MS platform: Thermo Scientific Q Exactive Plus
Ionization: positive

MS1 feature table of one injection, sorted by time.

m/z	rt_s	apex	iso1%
186.9809	1085	1.9e6	-
181.9882	1085	1.3e6	-
274.2741	1085	8.0e5	-
140.9956	1085	6.4e5	-
328.9151	1085	6.2e5	-
110.5204	1085	6.2e5	-
112.5181	1085	6.1e5	-
178.9906	1085	4.5e5	-
100.5099	1086	4.1e6	-
163.9905	1086	4.0e6	-
207.0175	1086	3.1e6	-
111.5218	1086	2.8e6	-
109.0223	1086	2.5e6	15
223.9883	1086	2.4e6	-
97.5143	1086	2.1e6	-
108.5174	1086	2.0e6	-
156.9906	1086	2.0e6	-
113.0166	1086	1.8e6	-
120.0254	1086	1.8e6	-
165.9909	1086	1.7e6	-
97.9687	1086	1.7e6	-
112.9666	1086	1.4e6	-
153.9932	1086	1.3e6	-
209.0129	1086	1.2e6	-
91.5045	1086	1.2e6	-
131.5334	1086	1.1e6	-
89.0083	1086	1.1e6	-
98.9612	1086	1.0e6	-
90.5258	1086	1.0e6	-
102.0338	1086	8.7e5	-
121.0231	1086	8.5e5	-
369.3512	1086	8.1e5	32
167.9863	1086	7.0e5	-
111.5192	1086	6.9e5	-
109.5152	1086	6.8e5	-
181.0144	1086	6.7e5	-
180.9897	1086	6.6e5	-
99.0122	1086	5.9e5	-
143.9808	1086	5.9e5	-
195.9933	1086	5.2e5	-
143.9589	1086	5.1e5	-
140.9616	1086	5.1e5	-
132.5311	1086	5.0e5	-
92.0368	1087	3.2e6	7
130.5216	1087	5.0e5	-
84.0809	1087	2.9e6	7
172.9562	1087	1.2e6	-
158.9860	1087	7.1e5	-
174.9567	1087	5.7e5	-
174.9532	1087	4.5e5	-
117.9594	1088	8.4e5	-
200.9954	1094	7.6e5	-
158.0027	1096	4.6e5	-
199.9876	1099	7.8e5	-
158.9612	1100	2.0e6	-
114.0912	1106	3.8e6	-
158.9612	1110	2.3e6	-
118.0860	1112	2.2e6	-
114.0912	1115	3.6e6	-
88.0756	1115	9.5e5	-
114.0912	1118	3.3e6	-
113.9635	1119	2.1e6	-
158.9612	1120	2.3e6	-
118.0860	1128	3.0e6	-
88.0757	1129	1.2e6	-
113.9635	1131	1.6e6	-
114.0912	1131	2.7e6	-
158.9612	1131	2.1e6	-
118.0860	1132	3.0e6	-
88.0756	1143	1.5e6	-
114.0912	1146	2.4e6	-
158.9611	1146	1.9e6	-
88.0756	1147	1.5e6	-
118.0860	1150	2.9e6	-
118.0860	1153	3.0e6	-
100.0755	1155	1.2e6	-
88.0756	1159	1.6e6	-
88.0756	1161	1.7e6	-
88.0757	1165	1.7e6	-
113.9635	1167	1.3e6	-
118.0860	1167	2.9e6	-
158.9612	1167	1.7e6	-
114.0912	1168	2.3e6	-
88.0756	1168	1.7e6	-
88.0757	1172	1.7e6	-
88.0757	1174	1.7e6	-
118.0861	1174	2.6e6	-
158.9612	1178	1.5e6	-
84.0808	1178	6.8e5	-
114.0912	1179	2.3e6	-
100.0755	1179	1.2e6	-
118.0860	1180	2.9e6	-
113.9635	1181	1.3e6	-
